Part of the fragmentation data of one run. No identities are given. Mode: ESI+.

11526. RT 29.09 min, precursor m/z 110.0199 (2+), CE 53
(98.7787, 999) (69.2145, 927) (81.8547, 861) (113.2785, 861) (68.0497, 814)

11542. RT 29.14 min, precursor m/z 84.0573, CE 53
(56.0500, 999) (70.1031, 374) (82.0912, 333)

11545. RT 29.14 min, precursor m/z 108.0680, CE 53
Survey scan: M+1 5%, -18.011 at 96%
(90.4443, 999) (69.9130, 986) (104.6005, 961) (81.4660, 906) (69.5519, 899) (57.4972, 885)

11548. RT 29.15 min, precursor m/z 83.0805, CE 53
(74.0968, 999) (69.5194, 500) (78.3854, 420) (50.6152, 416)

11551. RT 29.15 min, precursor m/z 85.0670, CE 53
(62.9362, 999) (70.9236, 937)

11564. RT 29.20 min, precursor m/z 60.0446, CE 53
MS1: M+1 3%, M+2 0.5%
(56.7572, 999) (51.4205, 941)

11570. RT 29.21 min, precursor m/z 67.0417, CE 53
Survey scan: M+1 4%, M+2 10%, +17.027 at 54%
(59.3393, 999)

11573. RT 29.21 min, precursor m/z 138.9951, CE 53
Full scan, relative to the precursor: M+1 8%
(60.1965, 999) (85.7470, 960) (62.0101, 923) (57.5718, 816)

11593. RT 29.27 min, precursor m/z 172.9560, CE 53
(91.9483, 999) (63.9740, 815) (86.6699, 781) (58.1962, 710) (58.5622, 640) (53.4542, 625) (58.3726, 623) (75.6346, 620)

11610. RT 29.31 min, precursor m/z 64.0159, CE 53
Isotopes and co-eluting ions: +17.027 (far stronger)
(64.0185, 999) (55.3644, 825) (53.8544, 715) (55.5267, 633)

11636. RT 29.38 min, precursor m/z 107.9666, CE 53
(68.3087, 999) (82.1746, 984) (50.3071, 824)

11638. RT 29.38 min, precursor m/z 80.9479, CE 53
(54.0344, 999) (53.9980, 168) (67.0289, 39)

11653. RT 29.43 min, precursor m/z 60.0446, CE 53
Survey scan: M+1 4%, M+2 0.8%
(60.0449, 999) (60.0812, 91)

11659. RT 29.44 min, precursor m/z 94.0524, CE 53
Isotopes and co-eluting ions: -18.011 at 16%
(54.0343, 999) (82.0170, 606) (80.9399, 600)

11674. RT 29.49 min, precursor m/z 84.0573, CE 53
(56.0500, 999) (54.9431, 489) (60.9180, 458)

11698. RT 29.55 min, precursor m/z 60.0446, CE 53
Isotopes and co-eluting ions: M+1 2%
(57.4832, 999)

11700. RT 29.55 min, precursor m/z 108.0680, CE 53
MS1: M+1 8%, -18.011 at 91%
(67.4764, 999) (53.1288, 932) (68.9360, 882) (77.3361, 869) (57.3643, 809) (56.8176, 735)

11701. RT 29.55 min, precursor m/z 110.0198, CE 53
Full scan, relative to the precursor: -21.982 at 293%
(70.0577, 999) (50.9243, 996) (97.1236, 941)

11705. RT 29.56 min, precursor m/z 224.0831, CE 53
(72.9374, 999) (56.9427, 961) (113.9640, 454) (131.9743, 370) (55.9349, 240) (125.0157, 236) (90.9480, 223) (159.9699, 127) (154.9910, 71) (105.8832, 66) (91.9533, 61) (111.9029, 59) (84.9425, 55) (57.0045, 52)

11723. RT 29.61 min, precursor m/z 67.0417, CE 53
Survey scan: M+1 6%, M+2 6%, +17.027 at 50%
(53.2935, 999)

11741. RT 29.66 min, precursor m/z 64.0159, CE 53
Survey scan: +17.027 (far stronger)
(64.0186, 999)

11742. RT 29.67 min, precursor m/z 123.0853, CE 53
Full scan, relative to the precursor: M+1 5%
(123.0859, 999) (95.0686, 142) (80.0495, 129) (73.0888, 60)

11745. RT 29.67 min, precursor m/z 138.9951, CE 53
(91.9520, 999) (101.1059, 985) (61.8765, 823) (102.8261, 783)

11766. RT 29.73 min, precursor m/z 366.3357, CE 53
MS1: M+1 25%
(366.3352, 999) (134.8728, 508) (55.0546, 456) (230.9898, 447) (164.8857, 438)

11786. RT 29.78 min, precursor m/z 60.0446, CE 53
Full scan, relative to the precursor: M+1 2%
(60.0449, 999) (51.9833, 9)

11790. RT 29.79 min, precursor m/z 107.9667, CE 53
(60.2357, 999) (75.6447, 915) (76.4905, 881) (92.4989, 867) (82.3749, 862) (104.4371, 862) (92.0104, 855) (57.6878, 820) (53.9874, 716)

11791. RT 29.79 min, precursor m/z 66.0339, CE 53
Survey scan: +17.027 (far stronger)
(66.0342, 999)

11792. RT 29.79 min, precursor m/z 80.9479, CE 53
(54.0343, 999) (53.9979, 114) (67.9195, 40)

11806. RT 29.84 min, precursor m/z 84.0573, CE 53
(56.0502, 999) (78.0862, 540)

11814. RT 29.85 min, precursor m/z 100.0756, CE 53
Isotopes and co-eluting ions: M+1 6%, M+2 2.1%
(60.0448, 999)

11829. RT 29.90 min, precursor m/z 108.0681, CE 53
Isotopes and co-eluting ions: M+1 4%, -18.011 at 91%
(86.3792, 999) (91.9495, 989) (51.1079, 967) (59.4659, 944) (74.5892, 789)

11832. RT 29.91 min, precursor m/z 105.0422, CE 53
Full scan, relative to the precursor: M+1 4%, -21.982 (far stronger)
(94.7577, 999)

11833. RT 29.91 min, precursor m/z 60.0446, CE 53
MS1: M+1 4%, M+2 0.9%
(60.4941, 999)

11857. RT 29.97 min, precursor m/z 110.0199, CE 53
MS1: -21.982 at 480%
(91.9516, 999) (78.7218, 839) (62.8845, 768)

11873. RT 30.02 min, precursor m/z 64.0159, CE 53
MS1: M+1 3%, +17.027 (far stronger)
(61.3280, 999)

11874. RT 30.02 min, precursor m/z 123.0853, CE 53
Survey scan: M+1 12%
(123.0859, 999) (95.0687, 211) (80.0499, 129) (114.9109, 110) (50.0788, 70)

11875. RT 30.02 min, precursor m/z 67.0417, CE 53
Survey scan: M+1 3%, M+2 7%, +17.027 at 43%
(50.9945, 999)

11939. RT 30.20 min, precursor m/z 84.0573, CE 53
(56.0499, 999) (56.0699, 430)

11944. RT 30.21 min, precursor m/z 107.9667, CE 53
(82.6010, 999) (86.2180, 991) (55.7296, 880) (73.9342, 801) (50.4905, 790) (50.2516, 708)

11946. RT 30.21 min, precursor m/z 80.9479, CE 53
(54.0344, 999) (53.9979, 159) (62.2362, 35)

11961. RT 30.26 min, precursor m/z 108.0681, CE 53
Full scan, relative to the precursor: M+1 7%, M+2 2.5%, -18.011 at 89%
(93.0677, 999) (99.8915, 979) (68.0374, 886) (56.9380, 816)

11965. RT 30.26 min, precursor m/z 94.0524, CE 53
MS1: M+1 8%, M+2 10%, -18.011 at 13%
(57.8630, 999) (65.0102, 965) (70.9083, 950)

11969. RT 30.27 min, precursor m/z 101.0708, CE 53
(60.0449, 999) (58.0292, 161) (86.6857, 152) (76.1707, 137) (54.3838, 136) (59.8397, 127) (59.4884, 121) (60.7826, 119) (51.6071, 108)

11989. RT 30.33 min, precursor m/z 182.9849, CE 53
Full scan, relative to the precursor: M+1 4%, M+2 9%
(72.9375, 999) (71.5039, 876) (60.5530, 875) (171.4862, 837) (66.9369, 783) (68.6721, 764)

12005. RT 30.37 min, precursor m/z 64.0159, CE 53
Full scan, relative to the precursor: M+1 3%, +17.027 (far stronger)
(64.0185, 999)

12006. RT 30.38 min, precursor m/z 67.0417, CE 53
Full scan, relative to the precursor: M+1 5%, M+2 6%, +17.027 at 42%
(59.8599, 999)

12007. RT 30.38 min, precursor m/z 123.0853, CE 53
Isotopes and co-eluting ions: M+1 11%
(123.0861, 999) (80.0498, 140) (63.0817, 89)

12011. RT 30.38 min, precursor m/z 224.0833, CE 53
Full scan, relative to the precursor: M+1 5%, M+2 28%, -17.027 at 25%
(56.9427, 999) (72.9374, 874) (113.9640, 488) (131.9746, 381) (159.9695, 216) (90.9479, 162) (141.9593, 145) (125.0159, 128) (154.9907, 111) (55.9350, 107) (89.0652, 104) (59.9766, 78)

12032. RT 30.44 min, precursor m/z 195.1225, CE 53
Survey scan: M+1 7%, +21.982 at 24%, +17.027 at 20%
(96.6549, 999) (78.6850, 912) (143.7110, 839) (85.4786, 809)

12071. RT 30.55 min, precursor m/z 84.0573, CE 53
(56.0500, 999) (62.6843, 661) (58.9941, 586)

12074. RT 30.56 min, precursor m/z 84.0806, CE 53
(56.0500, 999) (84.0810, 905)

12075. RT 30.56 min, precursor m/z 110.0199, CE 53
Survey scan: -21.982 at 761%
(76.3527, 999) (54.2018, 764) (54.0625, 746) (51.4889, 716)

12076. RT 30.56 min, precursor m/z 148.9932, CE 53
(90.4254, 999) (95.5592, 912) (70.4716, 900) (78.5489, 884) (53.8115, 809)

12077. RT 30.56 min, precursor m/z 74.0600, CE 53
(58.0654, 999) (74.0600, 939)

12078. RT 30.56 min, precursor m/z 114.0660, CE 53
(114.0660, 999) (60.0448, 954) (81.9615, 850)

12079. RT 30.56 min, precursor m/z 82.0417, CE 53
(55.0378, 999) (52.3118, 889) (55.0853, 865) (59.5996, 769) (50.7395, 761)

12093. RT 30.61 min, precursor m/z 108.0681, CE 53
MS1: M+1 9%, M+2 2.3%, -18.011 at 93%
(103.6638, 999) (81.7303, 981) (72.7226, 966) (61.8670, 962) (55.3564, 941) (51.5450, 847) (74.0731, 829)

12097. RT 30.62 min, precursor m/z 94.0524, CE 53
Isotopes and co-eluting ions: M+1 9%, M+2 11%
(54.0343, 999) (91.9527, 762) (91.9479, 729) (78.9596, 505)

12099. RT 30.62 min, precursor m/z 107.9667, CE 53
(68.7204, 999) (64.6417, 874) (54.2227, 827) (59.5449, 820)

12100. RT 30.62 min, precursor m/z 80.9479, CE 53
(54.0343, 999) (53.9979, 130) (68.0387, 48)

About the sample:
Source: Rattus norvegicus
Acquired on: Thermo Q Exactive Orbitrap
Material: serum
Treatment: vehicle (saline)
Time: 3 weeks treatment
Health: control (group housed)
Run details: chromatography: HILIC; SeQuant ZIC-HILIC (150 x 2.1mm,5um); group: Control
Study: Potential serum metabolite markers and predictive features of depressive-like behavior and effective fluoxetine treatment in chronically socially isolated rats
